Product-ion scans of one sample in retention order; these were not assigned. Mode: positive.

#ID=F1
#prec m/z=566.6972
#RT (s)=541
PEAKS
104.9648	13%
140.9534	19%
148.0828	11%
158.9647	93%
159.9666	10%
169.0561	12%
171.0623	18%
184.8918	14%
191.1013	13%
193.1234	13%
198.1676	12%
226.7436	15%
226.9519	100%
227.9590	11%
260.9920	9%
281.2910	11%
301.1712	10%
315.0431	9%
342.1648	11%
342.2531	12%
532.3602	10%
563.3630	39%
563.4109	10%
564.3842	36%
564.4693	16%
564.5837	9%
564.6452	16%
565.1229	9%

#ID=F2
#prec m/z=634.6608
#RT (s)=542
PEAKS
149.9292	22%
158.9633	56%
174.9919	20%
179.1418	25%
191.1206	22%
216.9175	20%
226.9493	100%
227.9590	24%
254.8709	23%
273.0802	20%
283.2572	20%
294.9341	21%
296.0981	21%
311.3097	20%
362.1710	20%
362.9270	34%
404.2927	20%
418.2447	19%
475.3067	22%
521.2780	19%
531.3889	19%
549.0016	19%
598.8542	19%
605.3348	22%
615.3456	20%
631.4408	26%
631.5875	19%
632.4680	18%

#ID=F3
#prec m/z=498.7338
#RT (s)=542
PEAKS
158.9631	100%
159.9629	38%
160.1227	17%
166.9870	50%
172.1156	44%
211.1495	36%
226.9485	58%
233.0566	21%
237.9771	39%
251.1606	33%
290.8882	34%
349.1732	25%
371.1650	12%
426.2736	27%
431.2850	37%
471.1338	29%

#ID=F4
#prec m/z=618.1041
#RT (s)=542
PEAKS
153.8168	16%
189.0504	16%
191.1416	38%
192.9077	17%
204.0694	14%
225.8245	19%
237.1049	34%
237.1253	15%
250.2278	16%
257.0780	15%
271.0810	19%
295.2733	18%
299.0294	27%
301.0357	18%
315.0541	91%
315.9340	14%
316.0588	18%
317.0546	65%
319.0227	18%
333.0652	100%
334.0675	33%
335.0623	61%
357.1396	20%
521.2232	67%
521.2732	16%
522.2275	40%
523.2194	35%
524.2326	16%

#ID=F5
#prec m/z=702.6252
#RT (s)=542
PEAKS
107.0734	12%
115.9622	8%
118.1304	9%
122.0937	9%
136.9324	7%
147.1205	10%
158.9641	33%
173.0674	9%
187.0728	9%
215.0456	10%
226.9487	100%
227.9491	7%
232.2309	12%
243.9376	7%
259.0759	9%
287.0954	7%
289.1023	8%
298.9578	7%
305.0695	9%
362.9263	10%
378.1996	9%
417.2203	8%
470.2054	10%
587.4391	8%
603.4460	7%
635.4431	8%
659.2983	9%
669.4553	8%

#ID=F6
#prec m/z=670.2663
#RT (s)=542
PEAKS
98.0636	17%
129.9892	17%
158.9635	26%
173.0775	16%
182.0492	15%
197.9714	14%
226.9538	41%
236.8884	16%
264.9294	15%
265.9616	14%
279.7443	17%
283.2554	100%
284.2557	15%
301.1816	17%
311.2930	64%
312.2970	23%
313.3180	23%
371.1535	17%
399.1905	19%
420.2542	22%
447.2902	16%
459.2306	15%
463.1371	17%
474.8737	17%
531.9792	17%
559.3804	16%
603.3581	18%
647.7741	14%

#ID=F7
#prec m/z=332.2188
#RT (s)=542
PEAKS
118.0764	28%
119.0972	33%
172.1052	24%
173.8616	28%
240.2673	100%
241.2706	39%
260.1438	28%
273.1262	38%
301.1539	26%
313.1208	53%
330.1561	15%

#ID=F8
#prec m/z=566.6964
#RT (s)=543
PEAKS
122.0983	17%
123.0943	15%
129.9804	14%
130.1620	18%
151.8977	22%
156.9504	14%
158.9636	44%
170.8311	13%
184.1745	19%
202.8774	16%
206.0734	16%
225.1644	14%
226.9512	100%
230.2399	15%
281.2915	15%
298.3531	13%
311.2997	15%
370.2061	20%
414.1574	18%
417.9613	14%
429.3165	16%
431.1246	13%
439.1790	15%
465.8747	14%
551.4677	15%
563.3801	48%
564.3804	19%
565.1146	15%

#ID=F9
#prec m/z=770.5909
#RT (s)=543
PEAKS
107.9631	11%
108.0810	12%
128.9590	12%
158.9622	32%
176.9698	15%
199.9427	13%
226.9494	100%
227.9511	34%
230.9169	13%
260.8671	12%
265.9546	11%
268.1304	12%
294.9252	12%
343.0680	11%
356.2795	11%
362.9211	29%
364.9381	14%
417.0121	12%
465.1018	14%
473.0721	13%
476.3199	13%
566.8997	14%
671.4720	15%
709.3646	12%
712.9447	11%
727.4136	12%
727.4754	11%
768.5433	18%

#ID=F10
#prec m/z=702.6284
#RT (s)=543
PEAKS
105.9030	7%
109.8845	10%
122.0961	11%
129.9826	8%
133.1053	10%
147.1183	9%
158.9608	58%
161.1294	11%
164.9183	9%
173.0819	9%
197.9663	9%
224.9315	7%
226.9498	100%
294.9399	12%
310.3067	8%
333.0598	7%
345.1550	18%
358.9778	7%
362.9181	12%
401.2777	7%
424.3289	8%
497.2959	9%
552.5151	8%
589.3762	8%
655.0495	9%
661.4375	7%
669.3694	7%
669.4675	12%

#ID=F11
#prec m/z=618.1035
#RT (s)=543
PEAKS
191.0081	10%
191.1466	18%
220.8785	8%
225.0032	9%
226.9512	23%
237.0971	12%
253.0667	9%
265.9708	11%
269.8638	9%
273.0832	9%
295.7084	12%
299.0305	33%
302.0290	11%
313.0615	10%
315.0544	64%
316.0522	22%
317.0531	31%
318.0474	18%
333.0654	100%
334.0697	17%
335.0648	23%
337.0672	10%
420.2716	9%
486.1830	12%
486.3585	9%
521.2219	59%
522.2345	26%
523.2197	37%

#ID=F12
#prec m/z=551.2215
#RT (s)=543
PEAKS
97.9731	47%
109.0682	54%
113.8821	46%
129.9963	37%
130.1552	45%
140.1372	41%
150.1270	44%
174.1271	36%
174.1691	44%
187.0925	55%
251.1579	42%
259.2430	38%
265.9676	38%
271.1469	35%
287.1466	33%
296.2871	44%
296.3453	38%
298.3427	100%
311.2892	38%
313.1812	43%
339.0139	38%
369.2028	60%
384.8362	31%
394.4456	38%
426.1717	45%
494.8135	32%
507.2874	42%
549.2729	32%

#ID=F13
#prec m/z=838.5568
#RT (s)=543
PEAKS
124.1056	8%
129.9840	18%
133.0755	9%
145.9234	9%
158.9655	24%
164.2110	8%
173.0767	18%
189.0903	9%
222.2115	8%
226.9513	100%
228.9461	14%
265.9595	10%
279.0822	9%
294.9331	14%
300.1572	12%
311.1136	11%
362.9225	30%
362.9600	11%
401.1820	8%
430.9118	14%
430.9635	9%
469.3824	9%
504.2552	12%
566.8760	9%
573.3818	10%
574.3831	10%
616.3840	13%
809.5201	9%

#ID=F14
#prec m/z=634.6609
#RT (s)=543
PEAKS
117.9469	8%
155.8080	8%
158.9654	9%
179.0756	7%
185.8773	8%
226.9500	100%
226.9822	7%
242.1498	8%
294.9317	6%
324.2095	8%
345.2538	9%
403.2256	7%
409.1613	7%
421.2473	7%
463.2751	7%
465.9993	9%
474.3066	9%
497.3137	9%
521.3043	9%
564.3625	10%
565.1051	7%
565.3890	7%
581.3251	8%
586.4180	7%
631.4270	7%
631.5508	8%
632.4262	11%
632.5060	8%

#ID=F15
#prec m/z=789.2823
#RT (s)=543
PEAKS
106.9522	38%
158.9657	61%
189.0522	35%
189.0810	35%
196.0249	35%
207.1004	36%
219.0572	32%
222.9598	37%
226.9522	80%
243.7816	33%
243.9380	41%
251.0906	48%
297.0918	33%
306.1626	34%
311.9286	38%
353.1384	39%
362.9437	56%
385.1799	33%
404.8659	35%
505.2730	72%
683.5424	35%
709.3844	100%
710.3833	48%
711.3808	65%
711.4575	35%
786.0508	83%
786.4257	40%
787.0332	39%

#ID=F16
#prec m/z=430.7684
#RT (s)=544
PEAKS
106.1470	20%
109.8784	18%
158.9600	100%
172.1004	25%
201.0222	24%
207.0290	28%
226.9492	22%
233.1575	6%
237.2814	24%
311.2939	79%
312.2968	49%
313.2203	6%
313.3119	25%
410.1335	17%
414.1619	20%
428.3093	28%

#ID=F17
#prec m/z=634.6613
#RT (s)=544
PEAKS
128.9546	11%
158.9635	83%
159.9721	19%
226.9499	100%
228.9584	18%
282.2808	11%
283.2575	14%
283.8881	15%
293.2326	13%
311.2960	11%
330.1647	14%
362.9206	11%
371.1584	14%
388.9000	12%
400.2103	11%
421.1987	12%
439.1461	15%
452.2722	14%
477.3026	11%
480.0808	11%
521.3217	20%
522.3024	14%
563.3547	12%
564.1267	12%
565.1113	12%
566.1423	11%
598.8850	12%
632.8588	14%

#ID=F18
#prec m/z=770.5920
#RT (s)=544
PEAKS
108.0799	12%
113.0470	6%
139.1355	10%
147.1112	8%
158.9644	33%
175.9521	8%
180.9878	7%
200.1146	6%
218.8336	8%
219.0280	9%
226.9489	100%
227.9591	9%
228.9584	7%
243.9360	7%
265.9127	8%
292.9240	9%
311.3070	9%
324.0163	7%
360.9005	9%
362.9237	21%
370.8824	7%
417.0203	7%
420.3006	8%
421.2437	7%
438.8792	7%
486.2975	7%
600.5521	7%
642.3975	9%

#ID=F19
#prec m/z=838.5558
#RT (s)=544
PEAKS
120.1010	8%
135.0043	8%
154.0987	7%
158.9645	35%
159.9680	8%
173.1202	8%
175.0372	8%
195.9916	8%
198.9479	8%
200.1371	8%
226.8972	9%
226.9511	100%
228.9554	9%
279.0897	8%
284.9824	9%
294.9308	13%
341.1614	8%
362.9233	23%
363.9192	9%
418.2263	8%
430.9116	14%
442.2965	9%
547.1442	8%
566.8955	8%
571.4634	9%
709.3788	9%
730.5040	12%
733.4281	10%

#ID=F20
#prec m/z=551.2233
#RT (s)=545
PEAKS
128.9592	40%
129.9850	35%
140.1091	49%
191.0276	55%
191.0689	70%
198.9647	38%
217.0794	55%
226.9511	50%
250.1813	35%
254.2842	35%
287.1469	39%
293.2769	68%
298.3441	100%
299.3477	42%
310.3000	51%
313.1710	42%
329.1994	45%
350.2274	55%
352.1334	45%
369.2055	50%
369.8367	52%
436.9550	42%
465.2568	48%
509.4509	42%
527.8390	55%
549.1058	37%
549.3484	46%
549.5210	37%

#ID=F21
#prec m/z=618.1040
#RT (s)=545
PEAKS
121.9028	16%
136.9398	10%
179.1077	11%
181.0424	18%
215.0229	13%
237.1036	13%
238.7307	10%
248.2083	10%
271.0692	15%
283.7775	12%
297.1102	15%
301.0214	12%
315.0533	74%
316.0547	17%
317.0495	25%
320.0554	10%
333.0668	100%
335.0664	33%
337.0785	10%
371.1814	10%
400.8954	11%
521.2246	27%
522.2225	12%
523.1397	10%
523.2158	23%
615.5943	15%
616.3303	12%
616.5873	17%

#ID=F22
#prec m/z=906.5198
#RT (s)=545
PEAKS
106.0629	8%
158.9621	17%
207.0261	7%
226.9514	100%
239.0967	7%
248.1456	7%
261.0635	7%
262.0613	7%
267.1181	9%
294.9443	26%
295.9381	7%
295.9792	7%
309.1407	8%
323.2608	9%
356.0846	8%
362.9179	14%
424.2391	9%
430.9088	25%
484.8722	7%
509.1590	7%
525.8609	7%
537.3975	9%
730.5203	7%
735.4453	8%
798.8200	7%
819.5123	7%
903.6616	7%
904.6164	7%

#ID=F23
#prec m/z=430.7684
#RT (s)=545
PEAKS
158.8962	56%
166.0840	20%
226.8517	15%
242.9697	15%
302.8133	16%
305.0647	15%
311.1623	100%
312.1553	42%
313.1600	15%
324.1962	20%
413.0861	15%
428.9928	12%
429.1285	26%
429.2071	8%

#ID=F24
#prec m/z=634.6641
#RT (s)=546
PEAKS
98.1361	9%
100.0396	8%
158.8953	40%
162.8636	6%
192.9168	8%
226.8525	100%
227.8514	8%
230.7970	6%
233.8237	9%
240.8511	6%
242.8204	6%
243.8358	6%
266.9743	7%
273.7041	6%
282.1598	7%
362.7640	7%
378.6850	6%
384.7614	7%
387.0247	7%
395.1189	7%
408.9697	8%
455.8304	7%
521.1092	10%
522.0527	7%
594.0317	6%
632.1801	6%
633.1317	11%
634.6727	8%

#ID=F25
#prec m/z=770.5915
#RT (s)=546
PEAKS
105.8986	11%
108.0359	9%
129.9293	9%
158.8968	62%
174.8621	11%
178.9538	9%
211.0538	10%
226.8543	100%
227.8629	14%
228.8633	8%
316.0506	8%
324.1389	8%
335.0847	8%
342.9913	8%
354.7429	8%
360.7836	13%
362.7784	25%
363.7643	10%
366.7305	8%
434.7075	13%
435.7536	8%
472.8871	8%
477.1024	9%
498.6550	9%
554.9523	9%
579.0972	8%
632.8678	8%
737.0736	9%

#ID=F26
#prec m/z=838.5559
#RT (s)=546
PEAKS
136.0512	9%
158.8958	32%
159.8985	7%
160.9545	7%
175.0490	6%
184.8064	8%
193.0909	10%
216.8718	8%
226.8546	100%
227.8549	11%
242.8208	7%
280.9344	8%
294.8156	17%
294.9665	6%
298.8409	6%
301.0464	7%
351.9749	6%
362.7723	28%
363.7908	11%
368.7109	6%
400.7395	6%
426.4372	6%
430.7277	22%
495.8108	6%
574.8719	6%
727.1777	6%
788.4669	7%
834.6906	7%

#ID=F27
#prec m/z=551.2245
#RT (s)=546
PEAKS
103.9846	48%
128.8949	80%
140.9005	44%
162.8737	72%
188.9355	44%
195.9076	44%
214.0302	81%
226.8577	57%
293.0251	51%
298.2203	100%
300.2357	67%
303.8252	48%
331.0429	51%
344.9805	45%
369.0489	48%
371.0453	63%
383.0421	57%
387.2400	55%
388.3642	59%
425.0413	47%
462.8629	60%
481.0347	57%
481.0762	45%
483.2242	64%
495.9526	51%
518.1305	49%
527.0827	48%
530.1937	60%

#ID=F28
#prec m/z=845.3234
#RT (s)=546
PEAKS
158.8924	78%
161.0201	41%
169.0281	47%
196.0079	47%
226.8544	62%
234.7862	46%
234.9879	42%
250.9815	82%
278.9665	100%
279.9634	61%
296.9772	50%
302.8548	48%
353.7542	44%
430.7282	66%
441.0490	41%
449.0204	56%
450.0077	41%
509.0143	42%
538.0945	42%
561.1001	50%
673.1674	59%
733.1459	53%
734.1669	56%
790.6810	46%
841.8922	47%
843.2034	46%
843.2571	48%
843.7368	74%

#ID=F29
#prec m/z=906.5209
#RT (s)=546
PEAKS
103.9237	14%
113.0027	15%
121.0041	13%
127.8262	12%
158.8309	15%
158.8970	30%
176.8914	12%
216.8295	12%
226.8536	100%
227.8618	19%
239.9902	12%
240.0505	12%
265.8441	12%
294.8082	14%
298.9269	12%
311.1678	12%
320.7302	12%
362.7696	28%
414.8538	14%
425.8745	14%
430.7245	50%
496.4047	13%
537.1810	13%
538.1499	15%
565.8997	12%
702.5460	13%
797.5276	12%
904.2526	21%

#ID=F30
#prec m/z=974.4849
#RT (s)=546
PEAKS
158.8949	13%
216.8164	8%
226.8532	100%
227.8547	14%
265.8481	9%
294.8120	12%
304.9570	8%
332.9645	9%
339.8734	9%
362.7702	43%
363.7681	9%
399.9870	10%
428.7538	9%
430.7293	47%
440.1555	11%
447.7333	8%
498.6914	15%
540.6686	8%
564.8774	8%
566.6494	17%
566.6999	10%
566.8704	8%
602.1780	9%
710.7872	8%
719.0605	7%
770.5200	7%
840.4782	9%
970.3837	8%

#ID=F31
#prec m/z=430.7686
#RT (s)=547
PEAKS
101.0328	18%
128.8785	18%
158.8943	72%
163.8624	14%
179.0462	19%
184.8111	6%
199.0358	20%
210.9431	17%
214.9093	19%
226.8514	29%
228.9195	18%
275.0345	12%
311.1607	100%
312.1559	16%
327.0926	22%
386.9995	5%
428.1053	18%
429.1311	13%

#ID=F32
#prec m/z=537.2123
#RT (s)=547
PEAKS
129.9277	100%
155.0016	64%
158.8929	78%
162.8603	57%
225.8410	36%
226.8472	72%
228.8533	44%
230.8322	49%
242.8415	36%
257.8865	65%
272.1284	51%
298.9291	40%
303.9835	37%
326.8120	36%
373.0011	35%
384.7598	54%
426.8382	75%
432.3896	50%
441.0137	39%
445.8113	39%
453.3636	69%
469.1237	72%
471.1299	32%
513.3879	62%
533.0590	62%
533.5875	40%
534.0840	50%
535.0409	49%

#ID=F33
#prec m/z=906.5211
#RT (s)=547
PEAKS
103.9375	8%
158.8553	12%
158.8934	15%
159.9305	10%
197.8892	10%
226.8520	100%
227.8529	17%
252.7897	8%
265.8513	11%
291.0007	11%
294.8133	32%
342.9935	10%
362.0077	9%
362.7683	41%
363.7819	9%
410.6774	9%
428.9125	11%
430.7234	27%
441.2352	9%
498.6765	12%
502.7090	10%
537.1571	14%
551.1829	9%
564.8781	14%
572.4912	9%
634.1723	10%
702.5520	8%
725.9946	9%

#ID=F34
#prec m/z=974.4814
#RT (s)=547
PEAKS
129.8881	7%
133.9790	7%
226.7780	8%
226.8504	100%
227.8580	10%
227.8880	9%
270.8530	10%
294.8162	20%
295.8168	8%
296.9164	8%
362.7689	36%
364.7729	9%
429.9105	9%
430.7269	67%
432.7289	9%
470.7153	9%
498.6919	18%
500.7034	9%
538.6740	8%
553.1794	8%
682.7168	9%
712.1110	8%
770.2323	8%
770.5416	8%
840.2093	8%
841.2593	8%
938.0430	8%
949.3699	8%

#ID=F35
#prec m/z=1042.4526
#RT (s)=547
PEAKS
95.0381	9%
158.8948	13%
226.8519	100%
227.8520	7%
261.9060	7%
294.8177	22%
304.3201	8%
360.9749	7%
362.7749	26%
363.7694	8%
366.6718	8%
367.0377	9%
430.7234	29%
448.7150	11%
492.9196	8%
498.6890	22%
501.6611	10%
560.7070	9%
566.6415	10%
568.6413	8%
634.6284	10%
684.4961	10%
693.5425	9%
700.7614	9%
770.5305	8%
934.2074	8%
956.3475	7%
983.2716	9%

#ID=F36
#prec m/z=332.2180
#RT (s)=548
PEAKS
119.0273	35%
211.0500	30%
240.1667	100%
241.1660	35%
273.3245	16%
287.1102	25%
311.9696	25%

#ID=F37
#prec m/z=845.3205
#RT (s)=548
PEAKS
158.8913	63%
181.9816	34%
204.9918	27%
216.8301	35%
226.8526	100%
233.9932	32%
234.7822	33%
242.8221	52%
251.9804	26%
260.9717	46%
266.9244	37%
278.9638	31%
294.8183	26%
299.1321	29%
362.7610	30%
431.0335	39%
451.0320	28%
552.8519	30%
566.6264	28%
602.6052	36%
621.1115	28%
674.1547	31%
710.1165	27%
734.1913	26%
742.5151	30%
785.2556	39%
842.2723	37%
843.7025	48%

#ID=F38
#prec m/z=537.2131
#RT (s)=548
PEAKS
106.9540	100%
128.9546	85%
129.9891	65%
130.8639	83%
170.0923	81%
174.0108	83%
200.8602	65%
226.9498	56%
242.9283	81%
243.9421	33%
268.2596	29%
290.3005	31%
294.0358	52%
363.7701	63%
369.2187	81%
383.6874	54%
399.1616	46%
400.1921	62%
402.2213	67%
413.8153	77%
420.1880	58%
471.3701	46%
499.2928	27%
528.0098	58%
529.4009	69%
534.4686	67%
535.3441	42%

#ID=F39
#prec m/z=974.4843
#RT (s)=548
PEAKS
117.1156	18%
158.9623	39%
200.9590	17%
226.8449	15%
226.9498	100%
227.9609	15%
228.9692	19%
242.9143	17%
294.9518	18%
301.2118	18%
356.1426	13%
362.9260	53%
400.1642	15%
430.9108	77%
431.9021	15%
465.1425	19%
498.8919	45%
501.8978	15%
537.4175	13%
545.3873	14%
566.8854	26%
638.8525	18%
660.8101	14%
702.8797	20%
725.0128	14%
777.8270	15%
801.5403	14%
828.5574	13%

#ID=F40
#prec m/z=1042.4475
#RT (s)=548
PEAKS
158.9581	30%
189.0894	9%
210.8049	10%
222.8548	8%
226.9494	100%
227.9524	13%
236.9582	10%
242.9298	8%
245.0780	8%
261.1199	7%
273.1781	8%
294.9413	8%
322.0149	8%
362.8407	8%
362.9224	27%
362.9658	11%
383.2821	9%
398.3865	10%
404.1795	8%
413.1314	10%
430.9088	51%
432.9131	8%
434.8831	8%
498.8974	31%
551.4091	9%
566.8864	10%
634.8711	12%
798.7817	9%

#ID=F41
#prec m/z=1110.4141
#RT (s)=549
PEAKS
96.0399	16%
150.1019	18%
158.9592	34%
159.9787	15%
226.9492	100%
263.1435	16%
304.2835	18%
329.2517	17%
337.9541	18%
362.9206	45%
411.1394	19%
414.9416	18%
422.8972	16%
430.9081	19%
438.1931	16%
459.8991	15%
471.0993	27%
487.5464	21%
498.8985	37%
542.7180	18%
566.8894	38%
596.9691	19%
634.8583	31%
695.9166	16%
702.8518	15%
770.8787	17%
838.8382	15%
1092.6458	16%

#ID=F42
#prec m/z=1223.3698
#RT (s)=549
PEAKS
158.9733	7%
226.9497	17%
227.9584	7%
237.1942	8%
240.9541	14%
242.9541	11%
266.9800	8%
409.1422	31%
410.1455	9%
411.1429	14%
412.1406	10%
541.9764	8%
556.8719	7%
566.8992	8%
566.9349	7%
577.3330	100%
578.3306	42%
579.3252	49%
580.3325	20%
581.3586	7%
646.2435	7%
709.3738	39%
710.3784	13%
710.8544	7%
711.2949	9%
711.3719	21%
712.3731	8%
1041.7981	7%

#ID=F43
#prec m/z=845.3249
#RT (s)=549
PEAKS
134.9595	25%
135.0012	25%
158.9626	79%
217.0841	28%
226.9438	100%
233.0775	28%
235.0950	72%
242.9181	28%
243.9359	27%
246.9010	31%
261.0684	26%
265.9501	28%
274.1428	31%
275.0828	30%
310.9086	31%
317.1654	53%
371.1628	37%
411.2444	30%
422.8891	28%
430.9083	29%
507.1196	31%
584.7777	28%
606.4451	28%
711.3851	33%
813.0310	32%
827.0800	34%
843.5253	33%
843.6467	37%

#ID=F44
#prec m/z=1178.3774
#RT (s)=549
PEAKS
142.1630	19%
158.9601	44%
162.9934	27%
223.8721	23%
226.9492	100%
227.0908	23%
228.9511	23%
248.2351	19%
294.9398	39%
343.1106	20%
362.9251	61%
391.8983	18%
399.3246	20%
407.6802	23%
430.9089	63%
431.9095	18%
488.8764	19%
493.5458	21%
498.9050	31%
540.3831	20%
566.8834	54%
571.6742	23%
634.8754	29%
636.8770	20%
694.8091	20%
704.8286	20%
770.8875	24%
1068.7517	19%

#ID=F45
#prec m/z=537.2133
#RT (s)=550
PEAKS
106.9459	56%
128.9521	39%
129.9863	35%
155.0634	60%
158.9664	49%
182.0869	41%
199.0878	39%
201.8607	41%
207.0342	56%
226.9446	48%
242.9120	46%
254.1154	35%
283.2641	33%
300.0568	34%
301.1645	54%
319.0407	45%
365.2077	56%
369.1992	100%
406.8943	43%
465.2214	46%
471.3458	34%
513.2798	50%
513.6136	74%
522.3968	50%
528.6612	36%
535.2714	45%
535.4326	33%
535.4681	44%

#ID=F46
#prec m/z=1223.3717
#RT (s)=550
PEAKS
226.9146	4%
226.9516	7%
240.9548	12%
242.9352	5%
270.9041	7%
336.9279	5%
409.1408	25%
410.1407	8%
411.1491	12%
430.4012	5%
430.9021	4%
454.1440	4%
481.5810	5%
498.9010	7%
575.5897	4%
577.3307	100%
578.3359	29%
579.3318	41%
580.3318	17%
581.3316	8%
581.6987	5%
702.8667	6%
709.3676	21%
710.3757	8%
711.3745	14%
712.3644	7%
750.3833	5%
874.7548	7%

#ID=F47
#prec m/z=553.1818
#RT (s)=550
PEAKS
162.1439	25%
165.9805	33%
210.1069	24%
216.9177	17%
226.9561	22%
283.9344	18%
296.3347	26%
298.3458	21%
299.3126	26%
311.2958	22%
369.2046	22%
384.1840	30%
385.3513	30%
438.7990	19%
454.8526	13%
474.3493	21%
487.3328	23%
497.3441	26%
516.2963	19%
527.9612	39%
528.7161	22%
531.7225	30%
550.6252	100%
550.8082	16%
551.3273	18%
551.3621	47%
551.4108	18%
551.6223	93%

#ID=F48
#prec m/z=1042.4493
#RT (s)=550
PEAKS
155.9967	15%
158.9613	15%
211.9486	16%
226.9491	100%
227.9460	14%
232.8927	16%
294.9373	34%
311.0746	20%
320.8741	17%
329.1336	12%
342.8759	14%
352.9098	13%
362.9206	49%
387.2054	15%
395.9090	17%
404.1089	12%
420.0141	12%
430.9146	51%
431.9094	18%
441.8561	16%
498.9104	12%
531.3416	12%
537.3594	15%
537.4147	15%
565.1470	12%
566.8908	18%
791.8077	15%
864.7823	14%

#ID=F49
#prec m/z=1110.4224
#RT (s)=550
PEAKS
97.9907	41%
116.0523	26%
158.9641	31%
187.1410	27%
220.9788	27%
226.9489	76%
227.9562	32%
294.9316	26%
311.9247	27%
362.9242	35%
373.9273	29%
381.1899	26%
394.8563	28%
399.1828	35%
420.5078	29%
430.9115	96%
471.1168	25%
489.9814	48%
498.8943	100%
511.3923	27%
567.7191	24%
582.9234	35%
590.7968	33%
597.5597	31%
634.8760	24%
673.5357	30%
702.8723	34%
971.7900	32%

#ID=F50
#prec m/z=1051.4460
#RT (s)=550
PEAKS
226.9518	9%
239.0870	6%
242.9262	10%
269.9746	7%
304.2672	6%
306.9079	5%
323.7863	6%
329.6610	5%
347.1457	6%
362.9156	6%
362.9467	6%
369.1970	5%
404.9215	5%
417.9608	5%
437.1912	8%
447.9095	6%
476.2151	6%
476.8494	7%
501.8683	9%
508.5832	7%
510.8838	6%
537.3908	100%
538.3948	31%
539.3887	7%
571.8571	7%
643.1227	6%
762.4915	6%
836.0361	8%

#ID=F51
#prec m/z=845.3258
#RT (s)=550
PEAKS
139.9698	32%
158.9667	32%
207.1001	73%
215.9661	44%
218.0943	42%
226.9508	100%
261.0854	67%
263.8713	33%
280.0989	40%
298.9890	34%
305.9045	38%
310.9097	37%
317.9148	47%
331.1588	34%
351.0876	36%
378.9008	37%
379.9203	36%
409.8746	40%
440.1341	34%
446.9328	33%
518.8591	34%
561.3303	51%
689.4550	33%
702.8615	32%
785.5825	33%
785.6537	36%
826.5392	42%
843.5909	60%

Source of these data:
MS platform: maXis
Method: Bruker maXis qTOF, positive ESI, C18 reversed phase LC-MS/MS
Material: natural product library compound MLS001140583
Run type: standard
Dataset: NIH Natural Products Library
